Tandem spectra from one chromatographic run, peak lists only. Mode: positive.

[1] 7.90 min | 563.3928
95.088 / 10%, 109.106 / 8%, 161.087 / 6%, 189.117 / 6%, 207.131 / 11%, 208.124 / 8%
228.159 / 5%, 267.157 / 6%, 277.218 / 11%, 291.203 / 8%, 295.228 / 9%, 296.233 / 6%
298.139 / 12%, 560.372 / 9%, 561.369 / 12%, 561.403 / 13%, 561.451 / 7%, 563.390 / 100%

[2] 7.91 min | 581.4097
111.073 / 35%, 117.087 / 38%, 151.107 / 41%, 247.157 / 33%, 277.220 / 42%, 282.206 / 59%
299.130 / 38%, 299.156 / 56%, 302.142 / 46%, 339.262 / 58%, 339.284 / 51%, 340.289 / 59%
560.428 / 35%, 561.427 / 41%, 563.402 / 100%, 564.405 / 58%, 578.437 / 39%, 579.360 / 61%

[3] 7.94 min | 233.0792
109.098 / 8%, 233.076 / 100%

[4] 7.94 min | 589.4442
163.119 / 10%, 199.144 / 12%, 277.214 / 24%, 279.231 / 31%, 291.192 / 42%, 293.209 / 25%
294.211 / 11%, 295.217 / 30%, 297.185 / 12%, 297.241 / 15%, 317.144 / 10%, 335.204 / 10%
489.344 / 11%, 545.366 / 10%, 555.400 / 10%, 586.450 / 14%, 587.417 / 30%, 589.443 / 100%

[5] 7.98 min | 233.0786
145.016 / 4%, 233.076 / 100%

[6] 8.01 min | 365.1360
106.010 / 2%, 107.077 / 3%, 133.099 / 2%, 153.086 / 3%, 159.114 / 5%, 171.119 / 2%
173.086 / 3%, 173.127 / 2%, 193.127 / 2%, 199.147 / 2%, 207.219 / 4%, 213.163 / 2%
241.191 / 3%, 247.235 / 3%, 277.215 / 2%, 336.220 / 2%, 363.277 / 20%, 365.136 / 100%

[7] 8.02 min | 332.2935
105.033 / 11%, 149.036 / 12%, 149.063 / 13%, 219.024 / 10%, 303.297 / 3%, 315.117 / 8%
316.118 / 12%, 332.291 / 100%

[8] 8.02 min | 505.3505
100.076 / 3%, 209.119 / 5%, 213.142 / 3%, 225.106 / 3%, 229.178 / 3%, 242.094 / 3%
243.213 / 4%, 247.046 / 4%, 293.196 / 3%, 303.232 / 12%, 345.204 / 4%, 361.216 / 5%
361.266 / 65%, 362.277 / 13%, 462.351 / 4%, 503.341 / 4%, 503.374 / 3%, 505.348 / 100%

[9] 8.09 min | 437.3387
159.123 / 6%, 173.121 / 6%, 184.128 / 5%, 185.128 / 8%, 209.134 / 5%, 229.130 / 6%
251.160 / 10%, 252.157 / 7%, 277.215 / 5%, 319.237 / 4%, 334.282 / 5%, 364.284 / 6%
407.304 / 5%, 417.378 / 6%, 418.349 / 8%, 435.282 / 6%, 435.337 / 5%, 437.344 / 100%

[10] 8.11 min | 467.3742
109.103 / 17%, 151.112 / 27%, 165.168 / 14%, 168.138 / 100%, 183.123 / 13%, 186.151 / 61%
195.139 / 16%, 204.160 / 26%, 230.178 / 13%, 239.227 / 14%, 261.215 / 16%, 280.229 / 14%
293.217 / 20%, 297.209 / 20%, 299.248 / 15%, 305.207 / 13%, 465.315 / 14%, 465.361 / 14%

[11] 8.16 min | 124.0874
124.073 / 24%, 124.091 / 100%

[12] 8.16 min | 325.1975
95.079 / 5%, 125.093 / 8%, 127.124 / 4%, 150.087 / 5%, 177.154 / 4%, 184.162 / 4%
193.117 / 8%, 195.187 / 6%, 249.253 / 5%, 267.269 / 22%, 268.271 / 4%, 280.241 / 4%
285.278 / 39%, 286.279 / 4%, 291.201 / 5%, 296.149 / 6%, 323.296 / 6%, 325.200 / 100%

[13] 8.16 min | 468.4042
95.082 / 21%, 168.139 / 100%, 177.132 / 25%, 186.147 / 53%, 202.156 / 20%, 204.160 / 90%
214.183 / 20%, 229.193 / 32%, 230.197 / 25%, 277.218 / 25%, 279.229 / 37%, 280.212 / 21%
295.212 / 25%, 450.385 / 44%, 465.380 / 22%, 466.376 / 39%, 466.413 / 43%, 468.411 / 58%

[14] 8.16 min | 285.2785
85.105 / 83%, 99.123 / 72%, 102.090 / 55%, 103.067 / 100%, 141.120 / 84%, 145.122 / 45%
157.114 / 83%, 163.157 / 67%, 167.153 / 49%, 171.143 / 35%, 181.162 / 61%, 201.180 / 64%
231.141 / 56%, 247.230 / 56%, 247.244 / 63%, 257.233 / 41%, 266.169 / 60%, 283.268 / 71%

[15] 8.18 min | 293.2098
93.076 / 10%, 95.090 / 10%, 109.069 / 9%, 111.044 / 7%, 117.075 / 10%, 145.103 / 8%
163.112 / 18%, 164.120 / 12%, 179.138 / 10%, 189.103 / 10%, 219.067 / 6%, 224.139 / 17%
237.150 / 8%, 247.209 / 8%, 273.162 / 9%, 277.120 / 8%, 277.189 / 26%, 293.208 / 100%

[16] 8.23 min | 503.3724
113.097 / 51%, 123.068 / 42%, 159.119 / 56%, 170.062 / 66%, 189.068 / 39%, 195.101 / 43%
223.119 / 43%, 226.170 / 41%, 229.143 / 44%, 251.161 / 37%, 261.111 / 38%, 275.183 / 51%
303.263 / 50%, 313.249 / 100%, 447.252 / 57%, 467.374 / 50%, 482.413 / 53%, 501.325 / 50%

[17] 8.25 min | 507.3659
155.106 / 3%, 170.114 / 5%, 173.122 / 5%, 179.133 / 6%, 212.203 / 4%, 213.155 / 5%
226.143 / 4%, 229.151 / 8%, 230.157 / 5%, 251.126 / 4%, 261.212 / 4%, 263.242 / 4%
323.285 / 9%, 335.220 / 5%, 504.337 / 4%, 504.399 / 6%, 505.393 / 5%, 507.367 / 100%

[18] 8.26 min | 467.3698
109.107 / 98%, 137.134 / 65%, 159.116 / 72%, 167.110 / 70%, 168.097 / 63%, 173.111 / 90%
180.148 / 64%, 184.106 / 71%, 186.135 / 74%, 189.113 / 76%, 195.102 / 65%, 260.228 / 76%
277.219 / 69%, 279.230 / 66%, 293.247 / 71%, 429.299 / 68%, 465.323 / 96%, 465.375 / 100%

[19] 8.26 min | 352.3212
101.061 / 40%, 115.069 / 38%, 125.074 / 32%, 149.093 / 30%, 151.096 / 35%, 170.092 / 28%
170.147 / 68%, 181.112 / 33%, 182.160 / 28%, 196.205 / 35%, 217.180 / 32%, 239.221 / 37%
279.195 / 29%, 293.291 / 100%, 311.248 / 32%, 333.132 / 29%, 333.268 / 55%, 337.318 / 43%

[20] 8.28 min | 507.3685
83.048 / 13%, 91.045 / 11%, 209.119 / 17%, 213.121 / 12%, 213.155 / 15%, 223.134 / 12%
229.142 / 15%, 251.130 / 13%, 265.257 / 14%, 270.149 / 12%, 277.216 / 13%, 295.221 / 14%
318.247 / 12%, 323.303 / 21%, 491.381 / 20%, 493.399 / 21%, 505.411 / 14%, 507.363 / 100%

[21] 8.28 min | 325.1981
83.094 / 10%, 111.073 / 4%, 131.082 / 4%, 158.154 / 4%, 159.118 / 3%, 173.099 / 8%
183.112 / 4%, 213.189 / 5%, 229.195 / 4%, 242.120 / 3%, 250.126 / 4%, 256.216 / 2%
256.268 / 13%, 275.176 / 5%, 307.183 / 4%, 323.296 / 11%, 325.200 / 100%

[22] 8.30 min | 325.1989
95.086 / 20%, 99.123 / 10%, 101.054 / 7%, 133.103 / 12%, 157.127 / 8%, 163.111 / 6%
171.159 / 10%, 176.151 / 9%, 205.125 / 8%, 213.150 / 2%, 241.200 / 9%, 256.243 / 15%
305.232 / 8%, 305.978 / 8%, 323.164 / 5%, 323.265 / 6%, 325.198 / 100%

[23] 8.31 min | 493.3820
109.101 / 15%, 135.117 / 8%, 193.163 / 8%, 200.154 / 7%, 208.128 / 6%, 213.148 / 7%
221.110 / 10%, 224.179 / 6%, 241.131 / 8%, 242.202 / 7%, 243.153 / 7%, 277.215 / 13%
321.282 / 8%, 323.293 / 18%, 475.380 / 11%, 490.375 / 26%, 491.376 / 50%, 493.388 / 100%

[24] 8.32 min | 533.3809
97.091 / 1%, 195.093 / 5%, 210.180 / 2%, 251.127 / 3%, 254.183 / 1%, 256.180 / 2%
278.220 / 1%, 282.285 / 1%, 306.222 / 1%, 325.210 / 2%, 390.302 / 2%, 405.370 / 1%
433.341 / 1%, 437.281 / 1%, 531.283 / 2%, 531.378 / 4%, 531.404 / 3%, 533.380 / 100%

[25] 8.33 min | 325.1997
189.104 / 14%, 199.178 / 9%, 245.164 / 6%, 265.235 / 9%, 268.938 / 7%, 283.257 / 10%
285.312 / 5%, 302.005 / 10%, 307.264 / 7%, 309.204 / 9%, 323.257 / 9%, 323.290 / 11%
325.195 / 100%

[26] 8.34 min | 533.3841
137.131 / 3%, 149.088 / 3%, 161.122 / 2%, 241.218 / 2%, 265.150 / 3%, 277.218 / 5%
291.203 / 2%, 293.220 / 2%, 299.149 / 3%, 322.216 / 2%, 335.265 / 3%, 337.171 / 2%
361.263 / 3%, 432.334 / 2%, 433.350 / 2%, 531.380 / 3%, 531.415 / 4%, 533.379 / 100%

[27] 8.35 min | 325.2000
85.013 / 11%, 111.124 / 3%, 128.114 / 5%, 139.090 / 8%, 177.153 / 4%, 199.169 / 10%
209.118 / 7%, 213.179 / 13%, 242.223 / 7%, 269.142 / 8%, 270.254 / 8%, 271.173 / 6%
284.243 / 8%, 284.297 / 10%, 285.302 / 6%, 291.866 / 3%, 293.224 / 7%, 325.200 / 100%

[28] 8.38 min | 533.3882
137.139 / 56%, 181.164 / 39%, 188.111 / 33%, 236.154 / 35%, 241.200 / 34%, 242.193 / 43%
255.105 / 33%, 278.204 / 33%, 279.209 / 39%, 293.212 / 37%, 295.222 / 41%, 390.296 / 38%
470.347 / 35%, 512.426 / 38%, 513.376 / 33%, 517.379 / 37%, 519.386 / 34%, 531.371 / 100%

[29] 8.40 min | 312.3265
95.086 / 13%, 97.103 / 18%, 105.073 / 14%, 123.123 / 10%, 151.108 / 15%, 160.126 / 9%
187.138 / 18%, 189.105 / 17%, 195.139 / 13%, 239.227 / 10%, 275.169 / 10%, 275.190 / 12%
277.218 / 9%, 293.215 / 32%, 294.167 / 12%, 294.212 / 25%, 310.287 / 23%, 312.331 / 100%

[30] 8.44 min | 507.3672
141.106 / 19%, 189.117 / 33%, 225.181 / 19%, 226.114 / 20%, 227.132 / 40%, 229.145 / 68%
244.230 / 20%, 250.154 / 18%, 267.275 / 26%, 277.215 / 25%, 280.179 / 24%, 323.291 / 100%
335.265 / 25%, 337.274 / 33%, 491.355 / 32%, 492.331 / 23%, 492.372 / 21%, 505.390 / 50%

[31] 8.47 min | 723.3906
161.096 / 11%, 226.173 / 7%, 227.132 / 8%, 247.178 / 10%, 248.254 / 7%, 251.121 / 7%
353.278 / 7%, 509.397 / 18%, 521.284 / 9%, 563.413 / 7%, 623.326 / 7%, 667.298 / 8%
693.453 / 7%, 720.406 / 12%, 720.517 / 12%, 721.397 / 18%, 721.505 / 7%, 723.396 / 100%

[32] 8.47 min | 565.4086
101.095 / 11%, 192.110 / 9%, 225.110 / 9%, 283.088 / 10%, 283.154 / 100%, 284.149 / 11%
289.141 / 9%, 297.241 / 9%, 309.189 / 10%, 322.179 / 10%, 323.297 / 95%, 324.296 / 47%
450.390 / 10%, 562.421 / 23%, 563.363 / 20%, 563.399 / 16%, 563.421 / 13%, 563.473 / 10%

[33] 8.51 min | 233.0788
232.109 / 7%, 233.026 / 10%, 233.078 / 100%, 233.201 / 11%

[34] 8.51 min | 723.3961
91.055 / 15%, 223.130 / 14%, 227.129 / 24%, 253.185 / 15%, 267.121 / 16%, 308.221 / 17%
309.230 / 19%, 326.255 / 14%, 401.282 / 14%, 482.128 / 13%, 667.279 / 13%, 667.310 / 23%
703.507 / 16%, 719.480 / 19%, 720.463 / 15%, 720.506 / 29%, 721.510 / 61%, 723.397 / 100%

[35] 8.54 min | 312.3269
111.114 / 15%, 149.048 / 19%, 153.085 / 17%, 157.150 / 19%, 164.117 / 20%, 165.132 / 52%
181.158 / 19%, 193.124 / 17%, 211.136 / 37%, 230.189 / 15%, 257.184 / 20%, 278.213 / 19%
293.195 / 20%, 293.221 / 28%, 295.164 / 17%, 310.237 / 31%, 310.305 / 41%, 312.324 / 100%

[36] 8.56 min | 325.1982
110.103 / 12%, 135.105 / 10%, 138.008 / 13%, 165.112 / 8%, 166.041 / 7%, 175.120 / 9%
214.206 / 9%, 221.129 / 10%, 242.193 / 3%, 261.150 / 8%, 263.245 / 5%, 278.214 / 10%
307.268 / 10%, 323.178 / 8%, 323.207 / 6%, 323.327 / 17%, 325.201 / 100%

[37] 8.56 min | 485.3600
135.112 / 9%, 141.156 / 8%, 170.143 / 9%, 201.102 / 9%, 201.149 / 100%, 202.143 / 15%
203.150 / 10%, 204.080 / 8%, 205.120 / 10%, 265.231 / 7%, 305.174 / 7%, 323.238 / 13%
323.292 / 40%, 324.292 / 28%, 341.325 / 8%, 465.391 / 14%, 483.326 / 13%, 485.363 / 100%

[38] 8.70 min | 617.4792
195.094 / 7%, 229.151 / 9%, 235.130 / 6%, 239.200 / 6%, 265.148 / 6%, 277.214 / 9%
307.189 / 6%, 317.211 / 6%, 319.232 / 13%, 321.245 / 11%, 335.217 / 14%, 336.256 / 9%
600.429 / 8%, 615.440 / 36%, 615.476 / 46%, 615.526 / 6%, 615.917 / 6%, 617.478 / 100%

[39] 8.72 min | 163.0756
105.034 / 27%, 163.073 / 100%

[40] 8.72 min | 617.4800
133.098 / 6%, 159.121 / 7%, 184.121 / 7%, 189.113 / 6%, 195.101 / 7%, 277.216 / 7%
318.206 / 7%, 321.233 / 6%, 323.291 / 11%, 333.199 / 8%, 335.180 / 11%, 335.221 / 16%
335.254 / 11%, 337.235 / 7%, 614.451 / 9%, 615.396 / 7%, 615.460 / 39%, 617.481 / 100%

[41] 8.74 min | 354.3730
111.048 / 38%, 111.082 / 42%, 118.980 / 15%, 159.120 / 13%, 165.131 / 46%, 211.085 / 35%
284.292 / 100%, 313.292 / 28%, 335.252 / 26%, 352.251 / 26%, 352.340 / 39%

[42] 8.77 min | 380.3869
95.079 / 6%, 97.064 / 8%, 99.086 / 5%, 115.073 / 6%, 130.115 / 7%, 184.168 / 6%
185.143 / 6%, 195.088 / 7%, 195.185 / 7%, 226.207 / 13%, 238.218 / 7%, 240.236 / 6%
268.276 / 5%, 270.264 / 5%, 295.282 / 6%, 312.169 / 8%, 360.303 / 5%, 380.388 / 100%

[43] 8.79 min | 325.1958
109.087 / 22%, 157.093 / 89%, 182.168 / 48%, 182.188 / 47%, 187.105 / 53%, 307.181 / 66%
308.943 / 19%, 323.175 / 100%

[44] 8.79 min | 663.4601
327.078 / 16%, 328.087 / 15%, 339.243 / 8%, 365.145 / 9%, 383.133 / 19%, 383.227 / 13%
409.269 / 9%, 439.201 / 52%, 440.204 / 12%, 495.229 / 16%, 495.272 / 60%, 496.271 / 9%
551.297 / 14%, 551.329 / 28%, 552.329 / 9%, 607.399 / 38%, 661.428 / 11%, 663.454 / 100%

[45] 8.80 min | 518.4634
107.084 / 20%, 123.091 / 15%, 128.111 / 20%, 165.136 / 34%, 216.115 / 15%, 233.108 / 18%
235.113 / 19%, 238.176 / 16%, 277.186 / 19%, 402.378 / 16%, 403.380 / 17%, 418.380 / 16%
420.347 / 28%, 420.389 / 43%, 499.326 / 15%, 516.399 / 17%, 516.454 / 20%, 518.460 / 100%

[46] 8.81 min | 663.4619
281.199 / 13%, 295.251 / 15%, 327.068 / 22%, 365.135 / 14%, 381.237 / 14%, 383.147 / 25%
383.244 / 11%, 439.201 / 36%, 495.278 / 53%, 496.252 / 22%, 551.329 / 50%, 607.396 / 14%
609.398 / 12%, 660.503 / 12%, 661.447 / 22%, 661.487 / 23%, 661.579 / 11%, 663.453 / 100%

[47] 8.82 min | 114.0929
114.060 / 16%, 114.093 / 100%, 114.132 / 13%

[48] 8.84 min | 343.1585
163.052 / 17%, 163.077 / 100%, 164.081 / 8%, 179.097 / 3%, 182.161 / 10%, 233.180 / 12%
265.252 / 13%, 281.199 / 15%, 340.367 / 8%, 341.058 / 7%, 341.218 / 14%, 341.265 / 11%
341.323 / 10%, 343.155 / 6%

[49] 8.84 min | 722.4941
172.131 / 25%, 179.147 / 22%, 214.148 / 29%, 245.234 / 22%, 291.205 / 24%, 364.288 / 22%
383.144 / 48%, 437.251 / 26%, 439.204 / 80%, 496.267 / 31%, 551.333 / 59%, 607.380 / 53%
663.412 / 45%, 663.455 / 100%, 664.462 / 47%, 685.345 / 23%, 719.522 / 36%, 720.536 / 50%

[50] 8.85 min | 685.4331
87.042 / 27%, 115.071 / 28%, 117.090 / 51%, 155.112 / 14%, 157.122 / 38%, 159.136 / 12%
175.134 / 72%, 184.169 / 14%, 215.095 / 11%, 233.182 / 21%, 339.279 / 18%, 349.245 / 32%
350.265 / 12%, 369.319 / 13%, 399.257 / 17%, 408.256 / 13%, 683.508 / 23%, 685.427 / 100%

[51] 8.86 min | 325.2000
81.073 / 8%, 95.086 / 8%, 153.110 / 5%, 205.192 / 7%, 207.171 / 6%, 226.179 / 8%
231.141 / 7%, 251.195 / 10%, 264.052 / 7%, 267.142 / 7%, 267.270 / 5%, 277.060 / 7%
289.216 / 7%, 314.712 / 10%, 323.223 / 6%, 323.276 / 7%, 323.300 / 8%, 325.204 / 100%

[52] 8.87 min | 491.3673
91.056 / 9%, 109.101 / 7%, 175.147 / 9%, 179.094 / 7%, 182.114 / 7%, 207.139 / 7%
208.213 / 8%, 213.117 / 6%, 213.157 / 21%, 238.180 / 9%, 277.191 / 8%, 321.291 / 7%
345.272 / 7%, 349.153 / 7%, 367.197 / 8%, 473.379 / 7%, 489.432 / 7%, 491.369 / 100%

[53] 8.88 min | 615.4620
189.114 / 6%, 194.205 / 5%, 195.102 / 5%, 263.237 / 5%, 277.224 / 6%, 293.213 / 6%
320.280 / 4%, 321.244 / 5%, 323.297 / 5%, 331.198 / 5%, 333.185 / 12%, 333.207 / 11%
334.208 / 5%, 335.262 / 5%, 353.269 / 6%, 613.395 / 9%, 613.449 / 20%, 615.453 / 100%

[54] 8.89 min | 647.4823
173.114 / 5%, 216.148 / 5%, 275.196 / 6%, 277.222 / 6%, 283.152 / 5%, 305.177 / 7%
313.289 / 5%, 337.111 / 10%, 339.292 / 11%, 348.266 / 5%, 350.329 / 5%, 353.239 / 5%
354.284 / 7%, 391.253 / 11%, 435.337 / 5%, 632.495 / 8%, 645.470 / 13%, 647.490 / 100%

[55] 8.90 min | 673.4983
83.063 / 5%, 95.085 / 3%, 98.070 / 4%, 161.020 / 4%, 175.144 / 3%, 268.128 / 3%
279.233 / 4%, 313.289 / 4%, 335.221 / 11%, 336.218 / 4%, 378.313 / 4%, 391.226 / 4%
396.220 / 3%, 653.332 / 3%, 656.562 / 4%, 671.461 / 5%, 671.497 / 3%, 673.501 / 100%

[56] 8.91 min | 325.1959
89.058 / 11%, 95.079 / 44%, 125.092 / 36%, 210.150 / 31%, 269.155 / 22%, 307.268 / 9%
322.359 / 21%, 323.210 / 59%, 323.301 / 100%

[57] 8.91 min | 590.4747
87.048 / 17%, 113.096 / 20%, 192.134 / 36%, 210.153 / 21%, 211.159 / 17%, 221.117 / 24%
261.177 / 19%, 265.259 / 19%, 277.214 / 20%, 279.232 / 26%, 290.217 / 39%, 308.129 / 16%
308.217 / 38%, 309.213 / 18%, 310.152 / 16%, 323.293 / 32%, 338.288 / 16%, 590.474 / 100%

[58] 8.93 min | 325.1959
95.085 / 10%, 149.126 / 7%, 211.075 / 7%, 212.005 / 4%, 225.107 / 7%, 257.267 / 13%
284.295 / 4%, 306.315 / 5%, 309.230 / 7%, 325.200 / 100%

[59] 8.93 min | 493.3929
163.152 / 15%, 165.134 / 17%, 167.143 / 18%, 168.105 / 20%, 171.109 / 13%, 213.150 / 64%
233.168 / 17%, 238.179 / 40%, 245.177 / 17%, 255.143 / 13%, 279.215 / 17%, 322.284 / 29%
323.301 / 21%, 339.296 / 14%, 476.350 / 24%, 491.353 / 17%, 491.383 / 23%, 493.394 / 100%

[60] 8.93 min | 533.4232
95.095 / 17%, 175.144 / 12%, 185.093 / 13%, 195.131 / 12%, 249.138 / 14%, 250.172 / 14%
255.164 / 12%, 265.257 / 13%, 279.240 / 15%, 323.276 / 20%, 323.298 / 12%, 333.303 / 11%
346.309 / 12%, 411.318 / 11%, 441.365 / 14%, 516.340 / 11%, 531.397 / 37%, 533.419 / 100%

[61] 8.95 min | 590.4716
81.065 / 9%, 192.115 / 8%, 192.133 / 9%, 209.160 / 18%, 211.134 / 39%, 221.112 / 9%
245.219 / 8%, 275.206 / 9%, 290.216 / 24%, 293.217 / 10%, 293.242 / 9%, 297.275 / 12%
306.213 / 10%, 308.221 / 24%, 311.219 / 9%, 326.240 / 9%, 588.420 / 10%, 590.477 / 100%

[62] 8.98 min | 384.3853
84.043 / 30%, 121.099 / 28%, 209.117 / 23%, 213.105 / 31%, 213.151 / 100%, 229.049 / 13%
239.121 / 30%, 275.274 / 31%, 318.256 / 24%, 338.337 / 27%, 347.263 / 35%, 354.258 / 31%
356.378 / 41%, 366.356 / 21%, 368.303 / 22%, 380.685 / 43%, 382.332 / 28%

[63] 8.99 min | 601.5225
176.140 / 69%, 177.158 / 68%, 186.134 / 69%, 193.131 / 64%, 234.199 / 62%, 265.226 / 70%
291.220 / 71%, 293.216 / 94%, 319.251 / 73%, 323.274 / 67%, 341.297 / 69%, 341.362 / 61%
343.227 / 81%, 357.208 / 69%, 365.147 / 77%, 413.348 / 100%, 489.392 / 84%, 525.488 / 61%

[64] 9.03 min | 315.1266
149.056 / 100%, 150.057 / 12%, 295.281 / 24%, 299.151 / 13%, 313.225 / 45%, 313.303 / 25%

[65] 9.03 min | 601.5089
109.110 / 80%, 115.074 / 60%, 183.111 / 55%, 229.007 / 67%, 243.211 / 57%, 277.213 / 80%
284.222 / 64%, 289.260 / 75%, 302.160 / 57%, 309.286 / 57%, 311.228 / 100%, 317.190 / 58%
321.234 / 67%, 331.309 / 59%, 365.124 / 67%, 413.340 / 75%, 507.463 / 62%, 587.469 / 64%

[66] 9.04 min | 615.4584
191.147 / 9%, 260.190 / 9%, 264.280 / 7%, 276.187 / 7%, 279.227 / 8%, 280.206 / 7%
321.194 / 9%, 321.275 / 13%, 323.259 / 8%, 323.280 / 10%, 333.202 / 47%, 334.200 / 25%
335.235 / 11%, 337.207 / 7%, 337.269 / 33%, 543.526 / 10%, 613.496 / 9%, 615.454 / 100%

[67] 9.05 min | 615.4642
95.071 / 7%, 135.119 / 5%, 188.073 / 6%, 267.152 / 9%, 321.258 / 12%, 321.287 / 10%
323.225 / 5%, 323.288 / 11%, 324.286 / 5%, 333.205 / 52%, 334.214 / 9%, 335.252 / 7%
337.267 / 24%, 612.435 / 6%, 613.353 / 7%, 613.443 / 10%, 613.472 / 8%, 615.464 / 100%

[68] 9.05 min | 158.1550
122.150 / 11%, 141.081 / 20%, 158.158 / 100%

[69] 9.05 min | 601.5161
124.072 / 9%, 137.935 / 8%, 185.110 / 10%, 213.153 / 10%, 259.201 / 9%, 277.208 / 8%
283.218 / 8%, 293.215 / 8%, 303.226 / 8%, 315.268 / 8%, 319.192 / 8%, 320.203 / 12%
335.235 / 9%, 413.340 / 9%, 427.397 / 8%, 435.297 / 11%, 441.430 / 8%, 601.521 / 100%

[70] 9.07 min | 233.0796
133.063 / 7%, 233.080 / 100%

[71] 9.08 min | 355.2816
130.034 / 12%, 172.095 / 19%, 173.135 / 5%, 214.154 / 19%, 223.042 / 17%, 228.197 / 11%
249.734 / 8%, 251.230 / 5%, 275.204 / 4%, 283.156 / 16%, 297.017 / 5%, 322.307 / 12%
355.277 / 100%

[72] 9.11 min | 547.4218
111.084 / 51%, 137.108 / 62%, 163.115 / 64%, 179.145 / 47%, 192.136 / 63%, 205.158 / 52%
235.202 / 70%, 237.049 / 46%, 238.232 / 52%, 263.213 / 50%, 277.212 / 100%, 279.234 / 48%
297.233 / 53%, 337.112 / 70%, 337.257 / 59%, 545.352 / 48%, 545.429 / 48%, 545.480 / 53%

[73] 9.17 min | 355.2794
91.056 / 15%, 209.117 / 14%, 228.164 / 17%, 268.262 / 13%, 277.218 / 11%, 353.126 / 3%
353.155 / 9%, 355.274 / 100%

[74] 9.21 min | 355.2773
95.053 / 29%, 100.071 / 23%, 139.871 / 7%, 172.115 / 21%, 243.210 / 16%, 245.216 / 22%
265.237 / 14%, 307.225 / 4%, 331.283 / 17%, 353.242 / 6%, 353.282 / 25%, 355.277 / 100%

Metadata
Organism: Homo sapiens
Acquired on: maXis
Material: skin swab
Extract: 80% methanol
Treatment: decomposition of donor body outdoors
Clinical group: deceased
Method: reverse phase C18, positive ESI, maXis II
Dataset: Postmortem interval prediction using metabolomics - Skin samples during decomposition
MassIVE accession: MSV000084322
